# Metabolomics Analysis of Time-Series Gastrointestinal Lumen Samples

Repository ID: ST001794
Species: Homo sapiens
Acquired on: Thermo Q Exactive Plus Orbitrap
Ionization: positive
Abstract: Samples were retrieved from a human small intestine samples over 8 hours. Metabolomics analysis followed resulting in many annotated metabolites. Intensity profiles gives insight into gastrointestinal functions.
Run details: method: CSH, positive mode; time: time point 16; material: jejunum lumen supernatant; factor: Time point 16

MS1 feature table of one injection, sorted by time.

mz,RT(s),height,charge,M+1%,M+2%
268.2280,726,2.1e5,-,-,-
1193.1130,726,1.3e5,-,-,-
214.1164,726,1.9e5,-,-,-
217.1057,726,1.6e5,-,-,-
180.1026,727,1.5e5,-,-,-
1200.0858,727,2.8e5,1,82,-
214.1495,728,8.5e5,-,-,-
304.1815,729,1.5e5,-,-,-
436.3278,729,3.2e5,-,-,-
343.3333,729,2.2e5,-,-,-
394.2952,729,2.0e5,-,-,-
478.4310,729,1.6e5,2,38,-
310.2389,729,1.6e5,-,-,-
419.3170,729,1.5e5,-,-,-
125.1078,730,7.8e5,-,-,-
198.1775,730,2.8e5,-,-,-
212.0752,730,4.5e5,-,-,-
409.3846,730,3.1e5,-,-,-
750.5612,730,1.7e5,-,-,-
288.9234,730,1.7e5,-,-,-
764.5767,730,1.6e5,-,-,-
183.1946,730,1.2e5,-,-,-
214.1062,730,5.8e5,-,-,-
385.3806,730,5.8e5,-,-,-
398.3842,730,2.2e5,-,-,-
243.9426,730,1.9e5,-,-,-
200.1928,730,1.9e5,-,-,-
549.4731,730,1.5e5,-,-,-
355.3336,730,1.4e5,-,-,-
159.0272,731,1.6e5,-,-,-
362.0189,731,1.3e5,-,-,-
472.4377,731,1.6e5,-,-,-
214.1246,731,1.2e5,-,-,-
214.0337,732,8.8e5,-,-,-
1263.1909,732,4.3e5,1,112,44
172.1339,732,1.4e5,-,-,-
291.2442,733,2.7e5,-,-,-
506.4224,733,1.7e5,-,-,-
209.0814,733,1.3e5,-,-,-
274.8822,733,1.2e5,-,-,-
